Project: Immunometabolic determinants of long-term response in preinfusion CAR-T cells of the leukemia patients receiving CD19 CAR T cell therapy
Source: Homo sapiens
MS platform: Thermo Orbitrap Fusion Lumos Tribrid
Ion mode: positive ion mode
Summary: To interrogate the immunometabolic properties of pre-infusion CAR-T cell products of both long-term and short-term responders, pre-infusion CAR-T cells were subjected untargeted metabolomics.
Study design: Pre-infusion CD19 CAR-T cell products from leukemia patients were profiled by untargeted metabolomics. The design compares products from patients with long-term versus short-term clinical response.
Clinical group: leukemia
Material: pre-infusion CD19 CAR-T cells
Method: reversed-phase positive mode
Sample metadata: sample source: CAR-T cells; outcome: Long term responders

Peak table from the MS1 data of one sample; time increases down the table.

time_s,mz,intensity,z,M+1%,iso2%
555,124.0919,1.9e5,-,-,-
555,721.5576,2.5e5,-,-,-
555,718.5332,1.5e5,-,-,-
556,112.0868,8.4e5,-,-,-
557,390.3216,3.7e5,1,22,-
557,365.2871,2.9e5,-,-,-
557,373.2950,2.4e5,-,-,-
557,337.2739,1.6e5,-,-,-
557,546.4885,3.7e5,1,33,-
557,674.5055,1.8e5,-,-,-
558,178.2831,8.9e5,-,-,-
558,800.6164,4.4e5,-,-,-
558,834.5976,2.6e5,-,-,-
558,491.3743,2.4e5,-,-,-
559,630.4791,4.2e5,-,-,-
559,650.4394,3.2e5,-,-,-
559,766.5341,2.9e5,1,51,-
559,772.6223,2.7e5,-,-,-
559,878.6995,2.6e5,1,56,-
559,513.4703,1.6e5,-,-,-
559,124.0523,5.1e5,-,-,-
559,586.4529,3.3e5,-,-,-
560,438.2981,2.4e5,-,-,-
560,722.5068,2.3e5,1,56,-
560,773.5883,2.3e5,-,-,-
560,124.0905,2.0e5,-,-,-
560,347.2766,1.7e5,-,-,-
560,718.5746,1.6e5,-,-,-
561,138.1024,8.0e5,-,-,-
561,178.2837,7.1e5,-,-,-
561,542.4266,5.7e5,-,-,-
561,129.1021,5.5e5,-,-,-
561,124.0523,5.3e5,-,-,-
561,678.4782,3.5e5,-,-,-
561,731.5428,1.8e5,-,-,-
561,770.5640,1.8e5,-,-,-
561,857.5881,1.6e5,-,-,-
561,800.7124,1.6e5,-,-,-
561,128.1181,1.2e6,-,-,-
561,135.0791,3.9e5,-,-,-
561,160.0743,1.7e5,-,-,-
561,214.1087,1.6e5,-,-,-
562,245.2490,1.6e5,-,-,-
562,155.1291,1.3e6,-,-,-
562,114.1025,8.7e5,-,-,-
562,130.1589,7.1e5,-,-,-
562,113.1072,7.0e5,-,-,-
562,498.4004,4.6e5,1,34,-
562,701.5597,3.6e5,-,-,-
562,856.5839,3.6e5,-,-,-
562,156.1131,2.8e5,-,-,-
562,494.8119,2.7e5,-,-,-
562,634.4526,2.7e5,-,-,-
562,838.6299,2.5e5,-,-,-
562,142.1338,2.3e5,-,-,-
562,171.1239,2.2e5,-,-,-
562,170.1288,2.1e5,-,-,-
562,166.1338,2.0e5,-,-,-
562,143.1179,1.8e5,-,-,-
564,410.3478,5.3e5,-,-,-
564,724.5281,5.3e5,-,-,-
564,454.3740,5.2e5,1,37,-
564,590.4265,3.0e5,-,-,-
564,801.6196,2.9e5,-,-,-
564,325.2924,2.2e5,-,-,-
564,380.3314,2.1e5,-,-,-
564,393.3210,2.1e5,-,-,-
564,837.6191,1.9e5,-,-,-
564,799.6695,1.5e5,-,-,-
564,749.5878,1.5e5,-,-,-
564,746.6067,1.2e6,-,-,-
564,768.5531,6.3e5,-,-,-
564,759.6377,5.7e5,1,45,-
564,832.5838,5.1e5,1,54,-
564,707.5418,5.0e5,-,-,-
564,776.5774,3.5e5,-,-,-
564,546.4005,2.8e5,-,-,-
564,483.4053,2.2e5,-,-,-
564,752.5586,2.1e5,-,-,-
564,742.5384,2.0e5,-,-,-
564,828.7353,2.0e5,-,-,-
564,802.6879,1.9e5,-,-,-
564,392.3976,1.6e5,-,-,-
564,287.2594,1.6e5,-,-,-
564,451.3240,1.6e5,-,-,-
565,244.2456,1.2e6,-,-,-
565,353.2872,2.8e5,-,-,-
565,794.6058,1.6e5,-,-,-
566,339.2895,3.6e5,-,-,-
566,836.6151,3.3e5,-,-,-
566,349.2949,2.3e5,-,-,-
566,502.3743,2.2e5,-,-,-
566,178.2859,7.4e5,-,-,-
566,270.2792,1.7e5,-,-,-
566,321.2790,1.6e5,-,-,-
567,137.0820,7.3e5,-,-,-
567,179.0928,1.3e6,-,-,-
567,123.0791,6.6e5,-,-,-
567,197.1033,3.5e5,-,-,-
567,160.0743,1.7e5,-,-,-
568,136.0868,1.4e6,-,-,-
568,138.1024,1.3e6,-,-,-
568,139.0977,4.4e5,-,-,-
568,141.1021,2.1e5,-,-,-
568,184.1081,1.9e5,-,-,-
568,155.0927,1.8e5,-,-,-
569,284.2405,3.6e5,-,-,-
569,302.2512,1.6e5,-,-,-
570,550.6289,5.5e5,-,-,-
570,123.0804,3.5e5,-,-,-
570,688.5208,3.4e5,1,36,-
570,796.5813,2.0e5,-,-,-
571,138.1024,1.4e6,1,8,-
571,113.1072,8.9e5,-,-,-
571,152.1182,6.5e5,-,-,-
571,169.1447,6.3e5,-,-,-
571,154.1339,4.4e5,-,-,-
571,115.0865,4.3e5,-,-,-
571,181.1449,4.0e5,-,-,-
571,139.1229,3.0e5,-,-,-
571,196.1557,2.9e5,-,-,-
571,520.3954,2.6e5,2,81,-
571,202.0886,1.9e5,-,-,-
571,195.1604,1.5e5,-,-,-
573,122.0713,1.5e6,-,-,-
573,496.3401,1.4e6,1,28,-
573,804.5515,9.8e5,-,-,-
573,178.2852,7.4e5,-,-,-
573,600.4686,5.0e5,1,33,-
573,644.4948,3.7e5,-,-,-
573,518.3220,3.1e5,-,-,-
573,551.6326,2.8e5,-,-,-
573,882.4924,2.1e5,-,-,-
573,479.3553,6.8e5,-,-,-
573,556.4421,4.9e5,-,-,-
574,124.0523,5.1e5,-,-,-
574,136.0868,1.4e6,-,-,-
574,138.1024,1.2e6,-,-,-
575,562.3954,1.7e5,-,-,-
575,557.4454,1.7e5,-,-,-
575,924.8379,1.6e5,-,-,-
575,902.8150,1.6e5,-,-,-
576,480.3583,2.5e5,-,-,-
576,468.3897,1.4e6,1,25,-
576,512.4158,8.9e5,1,28,-
576,794.5684,3.2e5,-,-,-
576,849.7736,1.5e5,-,-,-
577,923.8370,2.2e5,-,-,-
577,921.8235,1.6e5,-,-,-
577,380.3372,1.1e6,1,22,-
577,363.3106,3.9e5,-,-,-
577,124.0912,2.3e5,-,-,-
578,336.3111,6.9e5,-,-,-
578,688.5210,2.3e5,-,-,-
578,319.2845,2.3e5,-,-,-
578,239.1492,1.8e5,-,-,-
579,137.0821,1.2e6,-,-,-
579,169.1083,6.1e5,-,-,-
579,139.0976,4.5e5,-,-,-
579,341.2668,2.9e5,-,-,-
579,385.2926,2.6e5,-,-,-
579,153.1022,2.5e5,-,-,-
579,166.1087,1.9e5,-,-,-
579,429.3190,1.9e5,-,-,-
579,428.3371,3.9e5,-,-,-
580,127.0865,6.3e5,-,-,-
580,176.1183,1.7e5,-,-,-
581,756.8292,2.2e5,-,-,-
581,509.3659,2.0e5,-,-,-
581,124.0923,1.9e5,-,-,-
581,227.1040,1.6e5,-,-,-
581,178.2844,7.4e5,-,-,-
581,124.0523,5.1e5,-,-,-
582,118.0862,7.3e5,-,-,-
582,208.1556,2.3e5,-,-,-
582,195.1605,1.6e5,-,-,-
583,445.1203,1.4e6,1,37,24
583,248.0590,1.2e6,-,-,-
583,137.0820,9.6e5,-,-,-
583,480.1573,9.2e5,1,49,29
583,281.0511,7.9e5,-,-,-
583,322.0779,5.9e5,-,-,-
583,549.4164,5.1e5,2,63,-
583,512.4157,4.8e5,1,22,-
583,429.0889,4.4e5,1,37,25
583,149.0449,4.0e5,-,-,-
583,167.0554,3.6e5,-,-,-
583,224.0633,2.2e5,-,-,-
583,282.0510,1.9e5,-,-,-
583,225.0606,1.8e5,-,-,-
584,336.3263,1.4e6,-,-,-
584,242.2480,4.6e5,-,-,-
584,319.2998,2.5e5,-,-,-
584,376.3187,2.5e5,-,-,-
585,182.0924,1.5e5,-,-,-
585,337.3297,3.3e5,-,-,-
586,137.0820,9.3e5,-,-,-
586,319.2844,2.1e5,-,-,-
586,674.4629,3.1e5,-,-,-
588,531.2743,1.0e6,1,42,-
